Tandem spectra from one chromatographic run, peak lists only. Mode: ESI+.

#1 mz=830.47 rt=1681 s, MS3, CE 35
strong (>30%): 780.897
medium (5-30%): 818.941 818.287 816.132 809.677 786.883 781.784 775.562 774.512 769.330 747.190 713.647 598.040 449.271
weak (<5%): 812.662 763.779 738.978

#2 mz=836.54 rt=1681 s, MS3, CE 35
strong (>30%): 824.795 793.340 787.367 781.583 780.814 775.696 774.733 750.788
medium (5-30%): 825.558 818.485 815.680 788.207 782.414 772.008 766.512 752.369 749.046 746.955 745.557 743.589 742.857 738.457 732.229 611.848 598.601 597.848 524.886 449.445

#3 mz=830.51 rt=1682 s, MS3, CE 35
strong (>30%): 818.489 781.538 780.862 775.369 746.953
medium (5-30%): 819.357 810.434 787.822 786.946 776.260 774.503 772.291 771.103 768.849 765.660 750.640 747.739 741.260 737.327 735.254 731.464 725.871 716.681 715.100 697.000 631.186 598.404 449.311

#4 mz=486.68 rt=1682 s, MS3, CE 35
strong (>30%): 468.436 244.944
medium (5-30%): 478.030 469.201 463.857 430.279 422.174 385.013
weak (<5%): 358.197

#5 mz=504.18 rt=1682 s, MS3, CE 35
strong (>30%): 486.399 358.219 260.219
medium (5-30%): 487.081 469.160 329.734 245.160
weak (<5%): 226.375

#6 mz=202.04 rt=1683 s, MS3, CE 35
strong (>30%): 184.076
medium (5-30%): 174.013 141.987 115.964
weak (<5%): 124.052

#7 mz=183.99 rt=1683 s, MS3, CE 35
strong (>30%): 166.045 141.902
medium (5-30%): 156.078 124.013

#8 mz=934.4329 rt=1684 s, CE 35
strong (>30%): 788.468 787.391 770.327 769.333 752.369 751.349 747.517 746.491 671.284 670.223 653.376 652.414
medium (5-30%): 917.415 916.411 753.390 734.412 733.482 689.462 688.244 654.367 618.358 617.320 600.352 599.311 582.162 581.364 564.368
weak (<5%): 725.221

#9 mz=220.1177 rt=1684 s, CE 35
strong (>30%): 202.035
medium (5-30%): 184.067 89.970
weak (<5%): 174.017

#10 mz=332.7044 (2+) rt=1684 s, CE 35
strong (>30%): 324.337
medium (5-30%): 536.351
weak (<5%): 517.440 499.480

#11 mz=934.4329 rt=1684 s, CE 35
strong (>30%): 789.373 788.352 771.312 770.363 753.368 752.479 748.495 747.471 672.280 653.373
medium (5-30%): 918.463 787.496 769.425 761.509 754.322 751.430 746.466 734.385 690.319 671.274 670.297 654.477 652.221 619.397 601.381 600.341 599.146 583.482

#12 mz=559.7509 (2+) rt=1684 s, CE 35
strong (>30%): 973.461 972.423 748.559 499.389
medium (5-30%): 955.417 954.447 860.361 859.349 732.446 730.345 640.492 615.290 550.821 542.488 541.834 505.233 504.218 486.547
weak (<5%): 956.261 734.314 689.045 616.289 385.354 260.166

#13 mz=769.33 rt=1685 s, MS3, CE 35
strong (>30%): 752.400 751.441 670.328 653.155
medium (5-30%): 734.068 733.372 652.238 617.281

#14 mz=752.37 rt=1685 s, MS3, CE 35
strong (>30%): 734.446 724.382 653.419 652.419
medium (5-30%): 735.401 716.455 708.271 582.104

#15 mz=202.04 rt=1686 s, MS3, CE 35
strong (>30%): 184.006
medium (5-30%): 174.007 165.974 142.004 115.966

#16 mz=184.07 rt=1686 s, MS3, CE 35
strong (>30%): 166.048 141.941
medium (5-30%): 156.083 123.992 86.102

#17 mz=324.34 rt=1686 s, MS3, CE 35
strong (>30%): 315.823 119.900
medium (5-30%): 306.573 301.838 294.274 258.221 240.240 197.109 165.919
weak (<5%): 226.370

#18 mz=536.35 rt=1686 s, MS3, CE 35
strong (>30%): 501.402 371.254 294.270 242.999
medium (5-30%): 518.396 500.398 423.549 388.860 277.270 238.144

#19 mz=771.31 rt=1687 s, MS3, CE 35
strong (>30%): 754.394 753.364 752.492 734.442 672.233
medium (5-30%): 736.232 735.576 727.653 726.481 706.750 699.367 681.044 671.423 655.224 654.366 653.287 641.416 636.405 635.344 618.195 601.416 600.404 583.306 572.591 571.367 535.122 444.608 351.371

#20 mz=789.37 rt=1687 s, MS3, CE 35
strong (>30%): 771.412 753.459
medium (5-30%): 770.326 751.435 744.394 735.630 619.429 584.497
weak (<5%): 743.239 572.692

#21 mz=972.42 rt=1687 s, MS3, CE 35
strong (>30%): 955.528 954.501
medium (5-30%): 937.534 936.582 919.453 861.462 826.355 825.271 716.363 584.169
weak (<5%): 844.555 841.540 827.178 728.504 712.925 699.375 681.061 676.315 627.471 602.171 550.978

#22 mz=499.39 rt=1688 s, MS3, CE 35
strong (>30%): 478.784 459.869
medium (5-30%): 482.199 423.971 422.105 370.507

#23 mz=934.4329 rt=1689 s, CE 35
strong (>30%): 788.475 787.376 770.332 769.337 752.395 751.397 747.422 746.393 670.288 653.328 652.375
medium (5-30%): 917.531 916.389 753.431 734.453 733.357 689.439 688.452 671.289 654.275 634.336 618.351 617.360 600.387 599.300 582.333 581.366 564.191

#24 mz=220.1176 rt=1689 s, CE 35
strong (>30%): 202.120
medium (5-30%): 184.054 89.929
weak (<5%): 174.038

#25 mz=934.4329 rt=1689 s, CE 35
strong (>30%): 789.463 788.404 771.434 770.386 769.268 753.377 752.384 748.353 747.435 672.256 671.286 654.301 653.487
medium (5-30%): 918.473 917.391 787.333 754.543 751.377 746.496 690.476 689.333 670.333 655.310 652.500 601.279 600.359 583.409 582.399

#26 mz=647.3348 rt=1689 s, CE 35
strong (>30%): 629.379 516.339
medium (5-30%): 630.395 612.341 611.351 498.302 481.253 448.326 430.349 429.208 411.318
weak (<5%): 394.286 347.227

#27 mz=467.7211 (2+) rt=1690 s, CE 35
strong (>30%): 787.380 617.284
medium (5-30%): 788.411 769.293 751.389 746.417 688.414 618.281 599.349 488.318 458.847 450.417 449.793 447.221 318.203 148.044
weak (<5%): 548.324 394.386 387.204

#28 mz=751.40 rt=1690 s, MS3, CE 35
strong (>30%): 733.357 652.476
medium (5-30%): 734.498 723.371 715.304 706.565 697.546 679.118 634.509

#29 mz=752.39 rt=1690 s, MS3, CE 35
strong (>30%): 653.442
medium (5-30%): 734.539 724.473 717.643 716.240 708.372 707.511 652.575 634.295 581.711 564.419
weak (<5%): 635.304

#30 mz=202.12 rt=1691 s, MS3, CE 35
strong (>30%): 184.101
medium (5-30%): 174.055 166.119 156.089 142.064 115.943

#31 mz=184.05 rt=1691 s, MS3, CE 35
strong (>30%): 165.955 141.940 124.077
medium (5-30%): 156.174
weak (<5%): 111.832 85.999

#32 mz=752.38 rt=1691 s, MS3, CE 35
strong (>30%): 734.563 653.401
medium (5-30%): 708.356 652.153 582.367 581.637 536.157 522.177 512.177

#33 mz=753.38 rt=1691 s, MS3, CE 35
strong (>30%): 735.474 654.322 653.351
medium (5-30%): 725.312 717.763 709.355 690.384 600.415 583.483 582.621
weak (<5%): 707.538 691.451 565.316

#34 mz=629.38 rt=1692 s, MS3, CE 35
strong (>30%): 611.354 430.423
medium (5-30%): 612.407 594.559 585.473 575.929 559.480 498.429 480.334 446.351 429.764 412.316 411.454 347.241
weak (<5%): 457.283 386.526 329.260 183.373

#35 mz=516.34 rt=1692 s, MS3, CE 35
strong (>30%): 498.318
medium (5-30%): 499.388 481.257 480.316 388.209 358.222 317.205
weak (<5%): 454.313 405.432

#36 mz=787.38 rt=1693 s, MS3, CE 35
strong (>30%): 769.316 751.525
medium (5-30%): 670.340 599.157
weak (<5%): 582.093

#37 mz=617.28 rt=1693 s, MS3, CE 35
strong (>30%): 599.303 581.359
medium (5-30%): 564.413

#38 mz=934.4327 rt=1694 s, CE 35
strong (>30%): 787.397 769.324 751.365 746.370 670.315 652.326
medium (5-30%): 916.442 752.277 733.381 688.279 653.344 617.348 599.315 581.310
weak (<5%): 898.611 634.373 563.260

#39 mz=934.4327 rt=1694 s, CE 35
strong (>30%): 788.413 787.393 770.409 769.284 752.417 751.359 747.480 746.447 671.295 670.289 653.300
medium (5-30%): 917.526 916.423 899.472 760.457 753.390 733.914 689.392 688.381 654.305 652.404 635.384 600.419 599.336 582.357 581.265
weak (<5%): 617.352 564.204

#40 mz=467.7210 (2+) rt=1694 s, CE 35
strong (>30%): 787.334 769.401 617.284
medium (5-30%): 751.478 746.421 688.364 670.452 599.311 488.127 458.714 449.738 447.242 318.094 148.019
weak (<5%): 394.216 387.288

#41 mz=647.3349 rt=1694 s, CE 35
strong (>30%): 629.363 516.185
medium (5-30%): 630.609 612.487 611.421 499.185 498.313 481.411 448.215 430.362 429.154 411.281 329.129 230.114
weak (<5%): 317.210

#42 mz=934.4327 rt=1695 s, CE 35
strong (>30%): 789.511 788.389 771.446 753.429 752.463 748.423 671.312 654.491 653.467
medium (5-30%): 918.434 770.334 754.453 751.432 747.528 743.365 735.410 725.180 689.798 689.168 672.330 656.717 655.283 652.191 619.527 601.238 600.245 582.375 581.363

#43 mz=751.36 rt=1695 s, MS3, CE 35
strong (>30%): 733.380 652.373
medium (5-30%): 734.385 723.446 715.452 707.403 581.306
weak (<5%): 563.292

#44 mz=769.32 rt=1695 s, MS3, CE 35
strong (>30%): 752.316 751.402 733.501 670.248
medium (5-30%): 734.396 715.551 707.427 653.277 599.287 581.526
weak (<5%): 724.350 652.253 571.124

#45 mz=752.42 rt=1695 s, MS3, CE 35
strong (>30%): 734.323 653.425
medium (5-30%): 735.336 724.406 716.402 652.461 582.294 564.201 502.325
weak (<5%): 708.490 690.160 435.062

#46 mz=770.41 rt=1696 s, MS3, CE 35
strong (>30%): 753.487 752.409 734.428 671.015
medium (5-30%): 742.634 725.781 700.700 669.681 666.446 654.482 653.520 636.468 635.426 618.446 600.451 599.757 584.418
weak (<5%): 554.318 471.359

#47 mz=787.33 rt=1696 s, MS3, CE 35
strong (>30%): 769.314 751.363
medium (5-30%): 752.462 670.412 653.050
weak (<5%): 759.418 733.445 652.237

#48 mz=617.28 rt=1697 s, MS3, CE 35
strong (>30%): 599.268 581.348
weak (<5%): 563.291

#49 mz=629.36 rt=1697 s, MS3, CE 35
strong (>30%): 612.328 611.318 594.413 430.391 329.281
medium (5-30%): 585.381 498.309 481.315 480.156 417.294 411.184 358.236 347.265 330.331 312.180 299.312 282.230 266.207 252.176 230.141
weak (<5%): 583.567 558.531 394.283 370.338 351.005 340.480 237.114

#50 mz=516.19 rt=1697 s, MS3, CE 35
strong (>30%): 498.371 317.325
medium (5-30%): 499.419 481.267 456.311 445.317 370.237 216.070 198.076
weak (<5%): 266.007

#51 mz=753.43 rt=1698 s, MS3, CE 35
strong (>30%): 735.438 725.587 654.438 653.488 636.256
medium (5-30%): 709.579 692.342 691.212 638.468 601.465 600.101 583.507 582.521 581.340 547.267 522.257 436.431
weak (<5%): 699.211 565.524 524.227 421.980

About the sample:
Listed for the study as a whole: food metagenome, blank sample
Instrument: LTQ-FT (Thermo Fisher Scientific)
Sample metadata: food: Yogurt; organism: food metagenome
Data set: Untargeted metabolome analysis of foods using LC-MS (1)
